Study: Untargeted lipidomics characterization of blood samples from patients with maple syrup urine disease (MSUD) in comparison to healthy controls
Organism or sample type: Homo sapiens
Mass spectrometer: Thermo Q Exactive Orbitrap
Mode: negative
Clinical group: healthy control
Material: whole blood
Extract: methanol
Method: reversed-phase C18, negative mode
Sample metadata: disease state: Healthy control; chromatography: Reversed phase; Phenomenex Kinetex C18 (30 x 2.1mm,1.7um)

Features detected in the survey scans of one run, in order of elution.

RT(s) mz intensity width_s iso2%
17 428.8572 1.8e5 6 -
17 181.0086 1.8e5 6 -
17 478.9124 1.7e5 6 -
17 548.8740 1.7e5 5 -
17 616.8439 1.7e5 5 -
17 534.8400 1.5e5 5 -
17 756.8906 1.2e5 6 -
17 576.8884 1.2e5 5 -
17 778.8535 1.1e5 5 -
17 624.8306 1.1e5 6 -
17 658.9133 1.1e5 6 -
17 483.9347 9.4e4 6 -
18 794.8278 2.1e5 5 -
18 772.8651 2.0e5 6 -
18 127.0000 2.0e5 9 -
18 262.9553 2.0e5 5 -
18 974.8884 2.0e5 4 -
18 158.9692 2.0e5 5 -
18 392.8806 2.0e5 4 -
18 852.8177 2.0e5 4 -
18 788.8390 2.0e5 6 -
18 802.8963 2.0e5 4 -
18 524.9386 1.9e5 5 -
18 622.8325 1.8e5 6 -
18 744.8529 1.8e5 4 -
18 322.9555 1.8e5 7 -
18 892.8044 1.7e5 5 -
18 196.9827 1.7e5 5 -
18 730.7955 1.7e5 5 -
18 924.8319 1.6e5 4 -
18 828.8557 1.5e5 4 -
18 990.8619 1.5e5 4 -
18 714.8215 1.5e5 5 -
18 686.8118 1.5e5 4 -
18 526.8524 1.5e5 6 -
18 910.8595 1.4e5 4 -
18 606.9411 1.4e5 4 -
18 608.8353 1.4e5 6 -
18 548.8163 1.4e5 6 -
18 966.8182 1.3e5 6 -
18 958.9141 1.2e5 4 -
18 224.9780 1.0e5 5 -
18 770.8139 1.0e5 4 -
18 270.9163 1.0e5 6 -
18 414.8987 9.6e4 6 -
18 486.9616 9.4e4 5 -
19 420.9329 1.8e5 6 -
19 404.9587 1.5e5 7 -
19 306.9816 1.4e5 7 -
21 243.0751 1.7e5 10 -
21 156.9834 1.1e5 5 -
21 600.9141 8.7e4 3 -
21 518.9091 7.4e4 5 -
21 136.0391 1.0e5 5 -
21 156.9844 6.8e4 5 -
21 217.1090 5.6e4 11 -
21 409.0399 5.0e4 3 -
21 463.0094 4.2e4 4 -
22 299.0024 7.6e4 9 -
22 396.9798 4.7e4 5 -
22 146.0712 4.4e4 38 -
22 325.0787 3.6e4 3 -
22 367.1586 1.9e5 4 -
22 381.1557 1.4e5 4 -
22 154.0863 3.7e4 56 -
22 132.0290 3.4e4 11 -
22 329.1146 2.8e4 4 -
23 143.1065 1.9e5 5 -
23 166.9741 4.2e4 15 -
23 271.9987 3.1e4 15 -
23 478.1986 1.1e5 3 -
23 270.0032 8.4e4 13 -
23 421.2235 7.4e4 4 -
23 301.0850 3.4e4 3 -
23 229.1092 3.3e4 41 -
23 211.1335 3.1e4 10 -
23 154.0975 2.4e4 41 -
23 315.1356 2.2e4 4 -
23 205.0147 1.7e4 3 -
24 159.1169 4.2e4 3 -
24 348.9984 2.3e4 13 -
24 189.0405 1.8e4 3 -
24 176.9801 2.9e4 12 -
24 146.0237 2.2e4 17 -
24 275.1513 1.7e4 13 -
24 344.9983 1.6e4 7 -
24 581.2409 1.5e4 2 -
24 177.0396 1.4e4 8 -
25 271.1091 1.1e5 5 -
25 370.1778 2.5e4 5 -
25 446.2915 1.8e4 2 -
25 261.1355 1.5e4 36 -
25 181.0710 1.3e4 7 -
25 180.0588 1.2e4 5 -
25 151.0502 5.3e4 47 -
25 253.0984 4.6e4 4 -
25 299.1403 2.3e4 4 -
26 162.0550 1.6e5 6 -
26 167.1068 7.3e4 6 -
26 346.9933 4.7e4 15 -
26 287.1505 2.6e4 6 -
26 369.1744 1.0e5 6 -
26 333.2075 4.5e4 6 -
26 391.2858 4.1e4 4 -
26 611.2517 2.7e4 3 -
26 154.0499 1.7e4 55 -
27 493.2448 5.4e4 4 -
27 397.2057 2.6e4 4 -
27 285.2073 2.1e4 4 -
27 223.1086 1.9e4 41 -
27 234.0642 1.5e4 3 -
27 455.2474 1.3e4 2 -
27 165.0547 1.3e4 7 -
27 771.3881 3.6e4 3 -
27 755.4145 2.1e4 2 -
27 354.9940 1.5e4 7 -
27 316.9792 1.3e4 12 -
28 351.2180 3.4e4 10 -
28 301.1209 1.9e4 4 -
28 225.0614 1.4e4 6 -
28 198.0775 9.5e3 5 -
28 289.9958 8.6e3 5 -
29 309.2075 3.8e4 8 -
29 293.1761 3.6e4 5 -
29 263.0822 2.4e4 4 -
29 281.0532 1.5e4 3 -
29 186.0775 8.9e3 4 -
29 279.0561 3.6e4 3 -
29 385.1039 3.4e4 4 -
29 289.0850 3.0e4 4 -
29 273.1110 2.6e4 4 -
29 354.0617 2.5e4 21 -
29 401.0777 2.4e4 4 -
29 483.0805 1.4e4 2 -
29 301.1665 1.1e4 55 -
29 216.0359 9.0e3 6 -
29 255.1244 8.6e3 4 -
30 269.0879 3.5e4 7 -
30 217.0295 3.3e4 10 -
30 385.1873 3.0e4 4 -
30 347.1353 2.7e4 5 -
30 369.1300 2.0e4 4 -
30 175.1119 2.0e4 4 -
30 630.3073 1.5e4 4 -
30 239.1288 1.4e4 14 -
30 165.0740 1.3e4 5 -
30 134.8638 1.3e4 15 -
30 353.2338 1.2e4 11 -
30 149.0961 1.2e4 3 -
30 643.2778 1.2e4 5 -
30 132.8666 2.1e4 10 -
30 161.8931 1.1e4 40 -
30 211.0974 9.3e3 12 -
30 215.1649 8.5e3 4 -
31 673.1874 6.1e4 4 -
31 149.0473 3.6e4 4 -
31 193.1227 3.3e4 6 -
31 174.0012 9.4e3 3 -
31 214.1890 7.7e3 5 -
31 169.1225 1.1e5 6 -
31 277.0737 1.4e4 6 -
31 195.1384 9.7e3 6 -
31 178.9775 7.4e3 4 -
32 157.0346 1.7e4 112 -
32 717.3150 1.4e4 4 -
32 245.1505 9.7e3 2 -
32 507.2235 9.1e3 3 -
32 225.1494 7.1e3 4 -
32 318.9803 5.1e4 7 -
32 427.2339 1.1e4 6 -
32 270.2522 1.1e4 25 -
32 241.0722 4.8e4 8 -
32 483.1520 2.5e4 9 -
32 362.9701 2.2e4 6 -
33 158.1258 2.5e4 11 -
33 159.8929 1.8e4 39 -
33 548.2632 8.9e3 7 -
33 159.0554 7.9e3 4 -
33 448.3074 1.5e5 4 -
33 160.8917 1.8e4 39 -
34 327.1355 2.9e4 7 -
34 255.2219 9.5e3 13 -
34 369.1745 9.4e3 3 -
34 484.1552 7.7e3 3 -
34 204.9400 7.6e3 3 -
34 182.0815 2.2e4 49 -
34 459.2604 1.1e4 7 -
34 301.2175 8.6e3 6 -
35 226.1810 8.7e3 4 -
35 163.0503 8.6e3 7 -
35 243.1967 8.5e3 4 -
35 198.0960 8.2e3 4 -
35 142.0862 1.2e4 48 -
35 286.1664 8.6e3 7 -
35 311.2958 8.6e3 22 -
35 250.1450 7.7e3 2 -
36 335.2233 8.6e3 8 -
36 391.2859 1.8e4 4 -
36 213.1130 1.3e4 12 -
36 267.1353 8.6e3 8 -
